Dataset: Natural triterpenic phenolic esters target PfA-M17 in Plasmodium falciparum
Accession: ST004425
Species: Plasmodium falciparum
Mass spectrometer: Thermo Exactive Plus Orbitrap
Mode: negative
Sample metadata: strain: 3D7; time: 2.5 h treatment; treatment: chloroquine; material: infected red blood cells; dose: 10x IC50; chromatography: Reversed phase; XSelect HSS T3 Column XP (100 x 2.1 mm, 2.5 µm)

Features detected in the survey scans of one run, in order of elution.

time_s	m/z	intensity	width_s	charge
91	217.118	1.7e6	8	1
93	196.058	7.7e5	12	-
94	114.056	2.8e6	3	-
94	154.062	1.5e6	9	-
94	321.079	5.8e5	10	1
95	145.061	5.1e6	3	-
95	222.014	1.6e6	9	-
95	324.082	1.1e6	9	1
95	187.108	5.9e5	8	1
95	116.071	5.8e5	2	-
97	87.045	5.6e6	6	-
98	87.045	5.3e6	3	-
98	497.185	6.3e5	8	1
99	296.134	5.8e6	6	1
100	117.075	3.4e6	3	1
100	299.137	2.1e6	6	1
100	376.151	1.3e6	8	1
100	310.150	8.4e5	5	1
101	211.000	1.6e6	9	1
101	554.242	6.8e5	5	1
101	96.969	6.2e5	6	-
101	233.150	6.0e5	5	1
101	117.075	3.1e6	4	1
101	271.021	1.1e6	10	1
102	387.116	1.7e6	9	1
102	214.048	8.8e5	10	1
102	337.135	7.3e5	6	1
102	87.045	5.5e6	4	-
102	128.071	1.9e6	2	-
102	116.928	7.8e5	14	-
104	280.077	1.8e6	10	1
104	362.080	6.9e5	9	1
105	87.045	5.4e6	8	-
105	267.132	6.6e5	5	1
106	142.020	1.5e6	3	-
107	210.074	3.8e6	6	1
107	292.077	9.9e5	6	1
108	142.020	1.9e6	4	-
108	116.928	8.8e5	5	-
110	156.990	4.3e6	3	-
110	187.108	1.2e6	7	1
111	87.045	5.2e6	4	-
111	387.025	1.6e6	14	1
111	305.022	4.8e6	15	1
111	156.990	4.6e6	4	-
111	320.996	1.3e6	15	-
111	145.061	9.4e5	17	-
112	87.045	5.3e6	3	-
112	402.999	6.0e5	13	1
112	173.092	1.7e6	7	1
112	238.993	1.1e6	18	-
114	87.045	5.2e6	4	-
115	116.928	1.1e6	8	-
117	156.990	4.8e6	6	-
117	401.096	5.7e5	15	1
117	87.045	5.2e6	5	-
117	96.969	6.9e5	17	-
118	148.043	6.4e5	2	-
118	116.928	1.2e6	2	-
121	87.045	5.2e6	5	-
121	409.098	2.3e6	17	-
121	116.928	1.5e6	9	-
123	87.045	5.5e6	9	-
123	312.049	1.3e6	9	1
123	246.020	9.0e5	4	1
123	96.969	7.3e5	2	-
124	319.076	4.0e6	5	1
124	297.094	1.8e6	5	1
124	328.106	1.0e6	8	1
125	244.129	9.2e5	9	-
125	500.235	6.6e5	6	1
127	253.085	5.6e6	4	1
127	388.119	1.6e6	16	-
127	132.012	7.2e5	2	1
127	149.046	1.7e6	7	-
128	132.012	1.2e6	2	1
128	214.015	5.7e5	4	1
136	217.118	5.9e5	14	-
142	87.045	5.8e6	7	-
145	217.002	1.0e6	24	-
146	87.045	5.5e6	2	-
146	96.969	9.2e5	23	-
148	87.045	5.4e6	2	-
148	130.087	7.1e5	2	-
148	155.001	5.7e5	29	-
149	87.045	5.4e6	4	-
149	333.048	1.4e6	5	1
150	203.067	3.0e6	8	1
151	294.092	8.5e5	4	1
152	96.969	7.6e5	4	-
152	217.082	8.4e5	4	-
154	87.045	5.4e6	2	-
154	253.085	1.3e6	3	-
154	116.928	1.8e6	33	-
154	174.956	1.1e6	32	-
154	228.063	8.2e5	10	-
154	131.084	7.0e5	7	-
154	310.150	6.1e5	9	-
155	261.181	5.3e6	6	1
155	87.045	5.0e6	4	-
155	233.077	1.7e6	3	-
155	226.074	1.4e6	4	1
155	299.137	9.8e5	7	1
155	436.239	8.4e5	7	1
155	246.072	7.4e5	7	-
156	217.082	1.8e6	6	1
156	260.088	1.7e6	6	1
156	116.928	1.6e6	3	-
156	96.969	7.9e5	4	-
157	226.074	1.3e6	5	1
157	233.077	2.3e6	4	1
157	174.956	1.3e6	9	-
157	342.127	6.2e5	7	1
158	96.969	9.2e5	8	-
159	87.045	5.4e6	9	-
159	237.090	2.2e6	14	-
159	231.134	1.6e6	5	1
161	246.072	2.4e6	8	1
162	203.067	2.7e6	13	-
162	146.045	2.7e6	2	-
162	217.002	6.4e5	8	-
163	130.084	5.8e5	2	-
165	150.041	4.7e6	3	1
165	219.061	4.5e6	9	1
165	150.041	4.6e6	4	1
165	281.136	7.1e5	4	1
166	102.056	6.7e5	3	-
166	87.045	5.2e6	4	-
166	299.121	2.9e6	5	1
166	226.074	8.9e5	3	-
167	261.181	4.2e6	5	1
167	487.250	6.1e5	5	1
168	116.928	2.9e6	5	-
168	333.142	5.8e5	5	1
168	131.084	6.7e5	8	1
169	349.100	1.4e6	6	1
169	87.045	5.6e6	3	1
169	116.928	2.9e6	12	-
169	311.160	2.4e6	6	1
169	245.970	6.2e5	3	-
170	337.062	9.2e5	14	-
170	146.027	5.8e5	4	-
171	361.139	1.4e6	5	1
172	102.056	2.6e6	5	-
172	174.956	8.1e5	15	-
172	247.092	6.7e5	8	1
172	146.093	1.2e6	4	-
172	146.038	6.2e5	3	-
174	131.090	3.3e6	4	-
174	141.017	8.8e5	2	-
174	260.088	7.1e5	6	-
176	331.054	1.0e6	19	-
176	146.058	8.2e5	2	-
176	146.027	7.5e5	11	-
176	87.045	4.7e6	3	-
176	145.997	9.3e5	5	-
176	146.032	9.1e5	2	1
178	244.022	1.1e6	12	-
178	233.077	6.3e5	11	-
178	228.048	6.1e5	21	-
178	134.047	6.0e5	5	-
180	116.928	2.2e6	5	-
181	135.031	5.2e6	3	-
181	245.970	1.1e6	27	1
183	102.056	4.4e6	4	-
184	146.094	2.1e6	8	1
184	146.026	1.0e6	3	-
184	119.034	6.4e5	62	-
185	102.056	5.1e6	9	-
186	145.794	1.0e6	2	-
186	135.031	3.1e6	4	-
186	116.928	1.7e6	3	-
188	102.056	4.9e6	8	1
188	294.101	2.3e6	14	1
188	129.038	1.6e6	3	-
188	145.794	7.7e5	3	-
189	87.045	5.7e6	6	-
189	146.050	1.5e6	6	-
190	146.058	1.7e6	5	1
190	146.094	1.7e6	5	-
190	146.049	2.3e6	12	1
190	146.035	9.0e5	6	-
190	146.023	7.2e5	13	1
191	102.056	3.0e6	7	-
191	116.928	1.9e6	3	-
191	146.066	7.3e5	16	1
192	102.056	2.8e6	6	-
192	145.996	1.5e6	4	-
192	398.116	1.0e6	11	1
192	87.045	5.1e6	2	-
192	146.094	8.8e5	6	1
193	129.038	1.0e6	5	1
193	174.956	7.7e5	15	-
194	116.928	1.9e6	2	-
194	146.032	7.9e5	2	-
195	141.016	1.7e6	5	1
196	87.045	4.7e6	3	-
197	130.087	1.6e6	5	-
197	174.956	7.5e5	3	-
197	102.056	1.1e6	3	-
